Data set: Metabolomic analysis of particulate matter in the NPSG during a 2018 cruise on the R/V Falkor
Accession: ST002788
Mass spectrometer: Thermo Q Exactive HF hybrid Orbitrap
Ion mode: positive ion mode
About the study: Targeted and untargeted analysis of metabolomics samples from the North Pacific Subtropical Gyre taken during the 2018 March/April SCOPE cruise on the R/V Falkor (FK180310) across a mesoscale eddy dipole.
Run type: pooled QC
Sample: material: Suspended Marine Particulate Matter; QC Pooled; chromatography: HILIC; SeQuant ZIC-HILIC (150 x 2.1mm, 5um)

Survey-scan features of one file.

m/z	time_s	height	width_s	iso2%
397.184	273	5.6e4	6	-
192.123	274	1.0e5	23	-
284.149	274	6.6e4	50	-
362.254	274	5.9e4	6	-
379.216	274	5.8e4	22	-
207.124	274	5.8e4	8	-
221.154	274	5.2e4	16	-
127.112	274	5.2e4	6	-
265.143	274	5.1e4	4	-
149.096	275	1.4e5	479	-
281.174	275	6.4e4	11	-
194.085	275	6.4e4	42	-
232.118	275	5.4e4	7	-
259.154	275	5.2e4	16	-
87.056	276	4.4e4	7	-
97.040	276	6.8e4	11	-
126.092	276	5.2e4	7	-
454.265	276	5.0e4	11	-
157.086	277	1.9e5	482	-
283.154	277	1.6e5	428	-
149.133	277	7.3e4	242	-
118.123	277	7.1e4	21	-
155.082	277	6.3e4	15	-
119.069	277	6.2e4	7	-
354.940	277	6.1e4	25	-
141.054	277	5.0e4	10	-
147.080	279	4.8e4	7	-
197.117	281	2.3e5	484	-
170.089	281	1.0e5	388	-
142.123	281	6.2e4	9	-
173.117	281	5.0e4	22	-
209.117	282	1.7e5	484	-
280.264	282	9.8e4	362	-
196.109	282	9.0e4	36	-
184.097	282	6.7e4	41	-
466.265	282	5.7e4	6	-
164.107	282	5.5e4	15	-
335.978	282	5.3e4	26	-
427.231	282	4.6e4	7	-
246.170	283	2.1e5	474	-
143.070	283	6.6e4	65	-
309.168	283	5.6e4	5	-
218.103	283	5.6e4	5	-
71.050	283	5.5e4	9	-
322.223	283	5.4e4	6	-
362.254	283	5.4e4	11	-
151.148	284	7.9e4	152	-
398.994	284	5.7e4	10	-
462.270	284	5.2e4	7	-
83.086	284	4.9e4	6	-
102.067	285	5.6e4	11	-
216.123	285	5.4e4	12	-
73.532	286	6.1e4	12	-
119.090	286	6.1e4	4	-
492.281	286	5.9e4	7	-
476.286	286	5.2e4	7	-
149.082	287	5.8e4	33	-
464.286	287	5.4e4	8	-
345.191	287	4.8e4	7	-
159.028	288	1.9e5	19	-
260.150	288	1.7e5	476	-
341.196	288	1.2e5	427	-
281.138	288	7.5e4	163	-
188.092	288	6.0e4	26	-
205.123	288	5.2e4	8	-
367.173	289	6.0e4	12	-
410.275	289	4.9e4	5	-
227.091	289	4.7e4	7	-
228.098	292	7.3e4	10	-
83.050	292	6.9e4	155	-
218.103	292	5.4e4	15	-
169.050	293	7.3e4	38	-
228.131	293	6.1e4	44	-
265.143	293	5.3e4	16	-
251.985	293	5.0e4	9	-
200.128	293	4.6e4	5	-
84.081	294	6.3e4	17	-
330.228	294	4.9e4	5	-
256.155	295	6.3e4	30	-
427.231	295	5.9e4	5	-
145.105	296	1.6e5	19	-
268.155	296	8.5e4	149	-
150.078	296	7.9e4	16	-
385.221	296	6.3e4	21	-
165.062	296	6.3e4	10	-
221.154	298	6.6e4	8	-
194.085	299	5.1e4	10	-
397.184	300	7.8e4	37	-
183.113	300	7.3e4	184	-
367.173	300	7.1e4	9	-
374.254	300	6.2e4	32	-
339.180	300	6.2e4	25	-
232.118	300	6.1e4	15	-
185.165	300	5.3e4	7	-
99.081	301	1.9e5	481	-
255.122	301	1.7e5	429	-
339.142	301	7.0e4	175	-
118.123	301	6.9e4	24	-
167.118	301	6.7e4	46	-
381.189	301	5.5e4	22	-
315.301	301	5.4e4	15	-
476.286	301	5.3e4	5	-
332.243	301	4.8e4	6	-
253.143	302	1.7e5	476	-
153.127	302	8.3e4	405	-
307.195	302	5.7e4	45	-
126.092	302	5.5e4	19	-
206.139	303	2.3e5	24	-
269.175	303	1.1e5	480	-
253.180	303	9.0e4	268	-
199.181	303	8.2e4	23	-
331.175	303	7.0e4	187	-
313.126	303	6.9e4	164	-
288.217	303	6.4e4	26	-
184.105	303	6.2e4	21	-
454.265	303	5.9e4	12	-
427.231	303	5.7e4	12	-
288.144	303	5.1e4	11	-
422.239	304	8.7e4	422	-
281.175	304	6.5e4	23	-
343.212	304	6.3e4	10	-
309.169	304	6.2e4	15	-
299.185	305	6.9e4	203	-
278.212	305	6.9e4	39	-
317.160	305	5.9e4	40	-
243.207	305	5.3e4	17	-
365.237	306	6.2e4	24	-
322.223	307	5.5e4	11	-
429.005	309	1.3e5	25	-
335.190	309	8.5e4	314	-
431.003	309	7.1e4	17	-
476.286	309	6.6e4	15	-
385.221	309	6.6e4	12	-
290.269	309	6.3e4	5	-
332.243	309	4.8e4	8	-
368.228	310	1.5e5	191	-
382.244	310	1.4e5	421	-
285.170	310	1.4e5	476	-
414.989	310	7.5e4	32	-
149.133	310	7.3e4	18	-
463.047	310	7.3e4	10	-
363.221	310	6.9e4	49	-
216.123	310	6.6e4	34	-
122.072	310	6.4e4	9	-
228.131	310	5.7e4	18	-
345.190	310	5.4e4	8	-
384.110	311	2.3e5	25	-
466.265	311	7.6e4	15	-
478.302	311	7.0e4	11	-
462.270	311	6.9e4	21	-
490.058	311	6.5e4	9	-
119.069	311	5.4e4	11	-
77.073	312	1.8e5	22	-
117.103	312	7.6e4	26	-
315.143	312	7.4e4	32	-
200.128	313	5.0e4	4	-
167.143	314	7.0e4	182	-
100.025	314	6.3e4	6	-
137.060	314	5.7e4	14	-
221.117	314	5.4e4	10	-
396.223	315	8.2e4	179	-
218.103	315	5.3e4	13	-
73.532	317	6.2e4	15	-
362.181	317	6.1e4	8	-
140.143	317	4.9e4	6	-
184.105	318	5.4e4	5	-
205.123	318	5.1e4	8	-
165.062	319	6.7e4	8	-
103.087	321	5.7e4	7	-
185.154	322	7.4e4	213	-
454.265	322	5.8e4	12	-
332.170	323	8.9e4	455	-
197.009	323	6.5e4	19	-
318.155	324	8.0e4	324	-
355.174	324	7.3e4	152	-
228.131	324	7.0e4	7	-
331.175	324	6.9e4	21	-
233.090	324	6.0e4	7	-
290.269	325	5.9e4	13	-
82.053	325	5.3e4	10	-
141.055	325	5.1e4	7	-
184.064	326	1.6e5	16	-
177.091	326	1.0e5	421	-
116.052	326	1.0e5	16	-
434.239	326	9.4e4	300	-
358.222	326	8.7e4	178	-
222.149	327	8.7e4	32	-
167.118	327	6.2e4	16	-
259.154	327	5.9e4	9	-
462.270	327	5.7e4	5	-
75.100	327	5.7e4	7	-
200.128	327	5.6e4	7	-
209.154	328	9.0e4	376	-
127.076	328	2.4e5	56	-
301.165	328	1.4e5	418	-
163.112	328	1.0e5	428	-
376.197	328	8.5e4	381	-
143.070	328	7.8e4	34	-
165.062	328	6.6e4	5	-
308.171	329	2.0e5	333	-
244.155	329	1.8e5	428	-
239.128	329	1.7e5	472	-
366.213	329	1.4e5	283	-
196.133	329	1.3e5	383	-
434.275	329	9.5e4	330	-
163.075	329	8.4e4	426	-
240.123	329	7.9e4	280	-
84.081	329	6.4e4	27	-
339.142	329	6.3e4	13	-
182.118	329	6.1e4	6	-
169.134	330	1.8e5	289	-
320.171	330	1.5e5	446	-
289.165	330	8.0e4	166	-
153.102	330	7.9e4	268	-
123.007	330	7.9e4	32	-
268.155	330	7.7e4	87	-
309.169	330	6.8e4	6	-
147.117	331	1.0e5	474	-
159.117	331	8.9e4	237	-
329.196	331	7.8e4	389	-
230.175	331	7.5e4	16	-
284.149	331	6.4e4	5	-
243.159	332	6.7e4	14	-
354.212	334	5.9e4	6	-
338.181	334	5.8e4	9	-
404.228	335	9.5e4	193	-
321.210	335	7.5e4	38	-
288.217	335	6.8e4	7	-
466.265	335	6.4e4	11	-
214.108	335	6.3e4	7	-
343.211	335	5.9e4	29	-
359.168	335	5.9e4	10	-
311.185	336	1.1e5	287	-
448.254	336	9.3e4	248	-
73.533	336	7.4e4	10	-
221.117	336	7.1e4	86	-
278.196	336	7.0e4	41	-
83.050	336	6.8e4	176	-
448.291	336	6.6e4	7	-
369.227	336	6.1e4	11	-
182.118	336	5.7e4	6	-
436.255	337	1.4e5	428	-
297.170	337	9.6e4	453	-
383.205	337	8.1e4	241	-
237.112	337	7.4e4	222	-
147.092	337	7.1e4	33	-
101.080	338	9.2e4	364	-
322.223	338	6.9e4	18	-
363.221	338	6.5e4	27	-
313.126	338	6.1e4	14	-
172.133	338	5.0e4	8	-
133.099	339	1.9e5	20	-
301.126	339	9.2e4	217	-
300.181	339	8.4e4	356	-
258.170	339	8.0e4	17	-
241.144	339	2.1e5	476	-
118.123	339	2.1e5	18	-
394.244	339	1.5e5	285	-
306.155	339	1.3e5	131	-
360.202	339	1.2e5	427	-
154.123	339	1.0e5	448	-
275.149	339	1.0e5	97	-
315.180	339	1.0e5	333	-
325.201	339	9.8e4	212	-
157.170	339	8.3e4	41	-
117.992	339	8.0e4	16	-
385.221	339	8.0e4	18	-
168.946	339	7.6e4	6	-
494.297	339	7.6e4	9	-
75.100	339	7.4e4	8	-
292.908	339	7.4e4	25	-
452.249	339	6.3e4	17	-
120.093	340	1.8e5	19	-
261.134	340	8.9e4	373	-
193.155	340	8.6e4	17	-
231.123	340	7.8e4	375	-
149.133	340	7.7e4	159	-
454.265	340	7.0e4	6	-
478.301	340	6.8e4	12	-
315.143	340	6.5e4	8	-
152.057	340	6.5e4	15	-
336.238	340	6.4e4	25	-
140.068	341	2.0e5	18	-
387.200	341	9.6e4	241	-
381.231	341	9.0e4	290	-
118.181	341	8.1e4	15	-
151.148	341	7.5e4	61	-
244.191	341	6.7e4	9	-
105.044	341	6.6e4	17	-
137.108	341	6.1e4	14	-
316.176	342	1.1e5	426	-
165.063	342	6.7e4	27	-
359.206	342	6.5e4	10	-
462.270	342	6.1e4	18	-
117.756	343	1.7e5	17	-
123.103	343	1.7e5	17	-
352.197	343	1.7e5	175	-
118.418	343	1.6e5	18	-
302.160	343	1.6e5	193	-
237.149	343	1.5e5	332	-
374.217	343	1.1e5	438	-
299.148	343	1.1e5	429	-
266.160	343	1.0e5	384	-
411.989	343	9.9e4	109	-
432.259	343	9.6e4	118	-
256.155	343	9.1e4	10	-
299.185	343	8.5e4	73	-
264.181	343	8.4e4	326	-
207.138	343	8.2e4	333	-
273.170	343	8.1e4	252	-
140.107	343	7.4e4	185	-
339.180	343	7.0e4	32	-
315.301	343	6.5e4	26	-
448.291	343	6.4e4	4	-
287.148	344	1.3e5	282	-
364.197	344	1.3e5	365	-
399.200	344	9.6e4	381	-
319.195	344	9.3e4	29	-
278.212	344	7.8e4	19	-
87.094	345	8.8e4	19	-
95.025	346	2.1e5	529	-
176.140	346	1.5e5	19	-
86.097	346	9.1e4	53	-
139.087	346	7.9e4	71	-
126.105	346	6.5e4	12	-
354.213	346	6.0e4	13	-
466.265	347	6.6e4	10	-
339.142	347	6.2e4	7	-
255.159	348	1.8e5	474	-
195.102	348	1.7e5	477	-
257.139	348	1.5e5	464	-
390.212	348	1.3e5	131	-
241.107	348	1.3e5	380	-
112.084	348	1.1e5	305	-
273.133	348	1.0e5	360	-
251.164	348	8.9e4	462	-
464.286	348	7.5e4	12	-
230.175	348	7.0e4	12	-
191.107	348	7.0e4	65	-
243.160	348	6.2e4	9	-
291.070	349	1.2e5	22	-
241.155	349	1.1e5	366	-
410.239	349	1.1e5	188	-
450.270	349	9.9e4	392	-
424.254	349	9.2e4	218	-
355.174	349	7.3e4	17	-
168.946	349	6.8e4	16	-
362.181	349	6.6e4	9	-
310.186	350	9.9e4	280	-
232.118	350	6.7e4	47	-
259.154	350	5.7e4	29	-
272.149	351	1.1e5	457	-
197.154	351	9.3e4	431	-
357.191	351	8.7e4	292	-
200.128	351	6.0e4	10	-
221.154	352	6.2e4	9	-
84.081	352	6.0e4	4	-
397.184	352	5.1e4	6	-
137.046	353	2.4e5	22	-
408.223	353	1.4e5	346	-
161.133	354	5.4e4	14	-
154.086	355	1.7e5	484	-
136.051	356	1.2e5	22	-
338.181	356	6.8e4	16	-
315.143	356	6.2e4	19	-
225.112	357	1.9e5	475	-
246.134	357	9.5e4	331	-
183.138	357	8.1e4	393	-
448.254	357	7.6e4	42	-
288.144	357	5.5e4	8	-
244.118	357	5.0e4	8	-
259.118	358	8.6e4	29	-
222.134	358	6.7e4	13	-
239.089	358	6.1e4	6	-
243.207	358	5.5e4	9	-
87.056	360	5.8e4	5	-
139.143	362	1.2e5	19	-
273.170	362	8.1e4	132	-
105.043	362	7.3e4	9	-
464.286	362	6.2e4	16	-
157.170	362	5.5e4	11	-
247.167	363	7.9e4	74	-
200.128	363	6.5e4	10	-
113.071	363	5.9e4	6	-
374.254	363	5.5e4	11	-
105.045	364	6.3e4	13	-
222.149	364	6.1e4	12	-
313.126	365	7.0e4	22	-
290.269	365	6.0e4	12	-
227.091	365	5.2e4	8	-
165.051	365	4.9e4	5	-
184.105	366	6.4e4	14	-
117.103	367	6.6e4	29	-
142.123	367	6.5e4	6	-
171.065	368	1.2e5	193	-
151.035	368	1.1e5	96	-
106.066	368	9.6e4	305	-
229.107	368	9.0e4	322	-
207.102	368	7.5e4	377	-
239.089	368	5.6e4	6	-
